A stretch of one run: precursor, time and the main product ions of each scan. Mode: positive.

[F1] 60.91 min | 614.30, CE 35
205.27:19%
309.23:18%
452.33:22%
481.37:19%
503.37:27%
521.35:19%
538.26:24%
557.19:22%
578.26:21%
595.98:100%

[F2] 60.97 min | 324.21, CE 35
212.02:3%
268.16:100%

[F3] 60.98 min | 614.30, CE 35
227.30:39%
299.20:39%
380.59:36%
481.02:33%
493.86:53%
572.95:54%
582.41:40%
595.88:37%
596.64:100%
601.58:65%

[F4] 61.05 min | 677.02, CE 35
403.96:64%
424.91:80%
504.16:65%
519.48:66%
543.17:66%
546.63:62%
595.91:63%
625.35:82%
630.53:94%
653.62:100%

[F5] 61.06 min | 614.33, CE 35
295.07:33%
305.23:100%
360.37:36%
435.06:53%
506.40:49%
511.88:39%
542.03:54%
567.98:42%
587.29:35%
596.27:82%

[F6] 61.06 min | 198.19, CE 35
68.92:44%
80.92:35%
82.87:83%
92.84:46%
94.93:33%
96.82:100%
99.95:35%
106.99:55%
110.94:31%
120.97:45%

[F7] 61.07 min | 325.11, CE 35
212.07:4%
268.11:100%
269.13:18%
288.96:4%
307.17:5%

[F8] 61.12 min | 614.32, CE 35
355.40:26%
435.45:31%
536.76:36%
553.04:23%
568.05:28%
577.40:33%
578.01:26%
581.23:21%
596.36:100%
597.47:56%

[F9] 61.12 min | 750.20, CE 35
297.12:44%
469.27:51%
591.45:45%
689.52:72%
690.23:56%
710.02:90%
712.08:53%
725.22:82%
731.50:100%
744.25:99%

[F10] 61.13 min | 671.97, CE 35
462.45:39%
483.17:44%
497.18:38%
524.45:42%
611.70:100%
636.99:43%
652.85:33%
653.59:64%
654.35:48%
655.23:47%

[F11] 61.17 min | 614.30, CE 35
336.75:61%
342.35:94%
427.39:53%
446.49:56%
519.56:48%
560.41:41%
567.93:52%
593.92:39%
596.19:100%
600.05:43%

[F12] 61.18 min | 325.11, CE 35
212.05:4%
268.12:100%
269.19:21%
270.97:2%
288.93:6%
306.41:1%
307.23:3%

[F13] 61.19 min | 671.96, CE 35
267.16:47%
489.44:43%
533.14:66%
573.86:100%
581.12:83%
639.42:40%
652.96:95%
653.88:60%
655.46:55%
661.74:54%

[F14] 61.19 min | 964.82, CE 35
552.55:38%
592.00:61%
623.39:28%
803.56:95%
830.06:100%
868.65:48%
888.39:35%

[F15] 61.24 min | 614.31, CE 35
353.39:33%
397.08:56%
463.93:50%
473.46:34%
506.96:37%
554.47:60%
566.00:36%
578.25:68%
596.44:100%
597.53:41%

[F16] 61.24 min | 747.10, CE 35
221.27:35%
415.25:55%
469.20:39%
627.99:34%
649.67:49%
653.44:49%
670.54:100%
692.61:40%
728.52:81%
735.29:64%

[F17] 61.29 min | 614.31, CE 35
269.16:32%
349.34:38%
442.42:39%
456.42:44%
503.87:38%
531.11:42%
572.84:36%
596.46:100%
600.44:33%
603.85:64%

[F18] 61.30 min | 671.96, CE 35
455.10:45%
490.85:31%
513.29:27%
567.19:73%
578.37:42%
619.33:38%
625.71:32%
637.54:25%
641.52:39%
653.43:100%

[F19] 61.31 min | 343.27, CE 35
251.15:1%
253.09:2%
255.13:3%
269.26:2%
283.18:1%
297.16:1%
307.23:4%
311.08:1%
325.24:100%

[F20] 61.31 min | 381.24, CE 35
209.13:6%
223.09:5%
280.98:6%
293.18:7%
307.27:8%
308.28:6%
321.31:12%
323.15:14%
345.19:5%
363.30:100%

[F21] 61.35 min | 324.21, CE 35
212.12:3%
268.11:100%

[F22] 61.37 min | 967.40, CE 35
345.22:17%
462.24:16%
565.50:58%
603.16:45%
750.34:55%
795.52:100%
803.19:37%
877.50:65%
924.15:67%
930.60:17%

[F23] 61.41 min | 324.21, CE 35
212.13:3%
268.12:100%

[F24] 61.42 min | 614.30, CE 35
414.23:75%
415.39:61%
426.72:100%
502.34:64%
523.46:69%
527.74:100%
568.32:82%
572.93:76%
582.06:60%
596.28:75%

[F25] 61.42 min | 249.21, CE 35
100.88:9%
114.92:36%
116.91:15%
172.44:12%
173.07:100%
174.99:12%
189.05:5%
193.08:3%
203.13:4%
231.10:17%

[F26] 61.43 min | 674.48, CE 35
223.23:33%
300.06:45%
442.07:43%
582.57:27%
594.36:31%
611.45:42%
615.72:46%
656.43:100%
657.08:70%
666.22:45%

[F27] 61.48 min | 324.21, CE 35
212.00:3%
268.13:100%

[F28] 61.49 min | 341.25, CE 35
151.22:1%
173.01:1%
210.88:1%
247.20:2%
253.08:1%
255.12:2%
301.11:1%
307.29:4%
325.27:100%

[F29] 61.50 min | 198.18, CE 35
68.82:37%
80.92:48%
82.82:100%
93.00:43%
94.93:46%
96.95:92%
99.90:32%
107.01:55%
113.95:28%
121.03:52%

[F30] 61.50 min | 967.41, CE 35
301.99:15%
475.63:21%
868.83:76%
890.70:54%
949.91:33%
954.79:100%

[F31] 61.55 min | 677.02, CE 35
407.90:39%
497.46:71%
587.43:57%
598.72:40%
636.17:50%
639.42:100%
645.46:40%
654.28:40%
658.57:93%
659.58:43%

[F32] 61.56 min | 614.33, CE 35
305.22:24%
434.18:36%
514.98:28%
547.43:23%
565.70:51%
567.58:48%
578.43:23%
595.97:100%
596.82:26%
614.59:34%

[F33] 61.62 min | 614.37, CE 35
432.27:18%
441.93:21%
491.67:29%
509.36:23%
522.64:25%
554.46:39%
584.50:83%
596.02:100%
597.02:34%
611.23:30%

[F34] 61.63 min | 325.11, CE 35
212.05:3%
268.12:100%
269.16:20%
270.97:3%
288.48:3%
289.16:3%
307.06:5%

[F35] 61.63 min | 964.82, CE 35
403.23:14%
426.43:6%
775.49:31%
785.11:37%
883.72:100%
955.18:19%

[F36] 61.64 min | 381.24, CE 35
209.18:4%
251.14:3%
267.21:5%
291.13:5%
293.25:7%
307.13:3%
321.24:9%
323.18:14%
335.14:3%
363.23:100%

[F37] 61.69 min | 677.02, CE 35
269.16:44%
307.37:47%
489.42:35%
522.76:42%
540.86:39%
617.87:50%
619.55:50%
630.15:62%
643.91:45%
659.22:100%

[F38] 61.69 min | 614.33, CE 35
331.44:42%
456.32:43%
543.87:36%
554.74:40%
568.09:81%
569.43:41%
582.51:34%
595.40:100%
596.54:53%
604.97:69%

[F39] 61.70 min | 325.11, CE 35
212.15:3%
268.16:100%
269.20:18%
270.92:1%
288.98:5%
307.09:5%

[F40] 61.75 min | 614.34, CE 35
357.19:27%
400.43:23%
425.04:26%
466.75:29%
492.78:33%
528.84:25%
540.52:29%
567.69:72%
571.01:28%
596.18:100%

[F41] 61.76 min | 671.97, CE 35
471.28:50%
488.38:74%
541.25:100%
565.46:54%
567.38:94%
573.36:43%
598.58:57%
611.44:64%
653.41:97%
656.16:54%

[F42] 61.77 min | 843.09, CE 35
484.43:58%
607.38:47%
615.47:84%
680.67:56%
681.27:63%
699.31:49%
797.76:80%
804.18:100%
807.73:61%
824.43:63%

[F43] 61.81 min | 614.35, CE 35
296.36:52%
422.90:34%
524.13:40%
527.99:34%
553.38:22%
579.46:31%
582.24:64%
590.90:38%
596.44:100%
597.52:23%

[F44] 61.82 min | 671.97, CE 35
307.20:22%
379.32:22%
434.49:21%
456.68:30%
471.25:27%
567.19:45%
580.75:36%
583.25:25%
597.42:31%
653.48:100%

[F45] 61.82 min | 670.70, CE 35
323.23:19%
453.45:40%
470.26:29%
569.12:31%
579.74:35%
580.63:60%
611.60:31%
629.21:28%
642.65:30%
652.30:100%

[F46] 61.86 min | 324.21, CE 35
212.08:3%
268.15:100%
306.03:2%

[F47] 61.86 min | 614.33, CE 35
384.18:84%
524.25:48%
550.27:59%
561.30:56%
567.75:100%
579.81:54%
582.02:50%
595.18:58%
596.22:64%
598.31:47%

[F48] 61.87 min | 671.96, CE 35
351.32:37%
352.66:43%
455.32:47%
471.26:52%
567.32:53%
618.59:60%
629.21:73%
641.14:35%
653.05:100%
654.51:50%

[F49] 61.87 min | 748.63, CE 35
424.22:51%
532.39:65%
583.18:45%
627.42:75%
658.11:39%
658.80:47%
693.59:100%
730.00:78%
730.86:62%
747.05:55%

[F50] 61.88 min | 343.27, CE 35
252.94:1%
255.09:2%
269.15:1%
296.98:1%
307.22:3%
325.23:100%

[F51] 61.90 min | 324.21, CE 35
212.10:3%
268.14:100%
306.18:1%

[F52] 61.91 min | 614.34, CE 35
271.41:61%
443.55:45%
524.30:44%
554.67:42%
565.57:100%
580.46:37%
584.82:64%
595.47:89%
596.32:86%
605.96:85%

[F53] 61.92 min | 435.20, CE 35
253.29:1%
273.17:100%
347.37:2%
361.03:2%
368.95:1%
375.17:2%
389.13:3%
394.81:2%
416.47:5%
417.35:5%

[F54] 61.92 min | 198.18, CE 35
68.86:44%
80.94:43%
82.81:100%
92.84:35%
95.00:53%
96.94:90%
99.98:32%
106.97:57%
113.99:31%
120.98:58%

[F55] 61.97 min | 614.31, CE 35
319.55:48%
429.58:35%
442.70:32%
452.36:34%
532.90:45%
540.28:57%
571.67:47%
580.10:50%
595.83:100%
596.47:81%

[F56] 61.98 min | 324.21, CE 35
211.98:3%
268.14:100%

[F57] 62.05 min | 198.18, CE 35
68.91:43%
80.92:57%
82.86:100%
92.87:41%
94.98:49%
96.97:83%
100.00:31%
106.97:53%
113.96:33%
121.02:45%

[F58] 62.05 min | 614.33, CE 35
305.98:28%
377.94:51%
438.67:28%
534.92:41%
555.13:29%
557.58:59%
559.52:29%
585.15:29%
586.96:29%
596.00:100%

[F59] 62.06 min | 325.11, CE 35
212.12:4%
268.15:100%
269.20:20%
270.94:1%
288.94:5%
307.18:4%

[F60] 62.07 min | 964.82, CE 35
353.51:36%
784.19:82%
843.92:100%
942.92:23%
946.88:15%

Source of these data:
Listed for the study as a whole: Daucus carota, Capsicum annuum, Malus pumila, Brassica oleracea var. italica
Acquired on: LTQ-FT (Thermo Fisher Scientific)
This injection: organism: Malus pumila; tissue: fruit; isolate: KDRI2022_SE62_KP001
Data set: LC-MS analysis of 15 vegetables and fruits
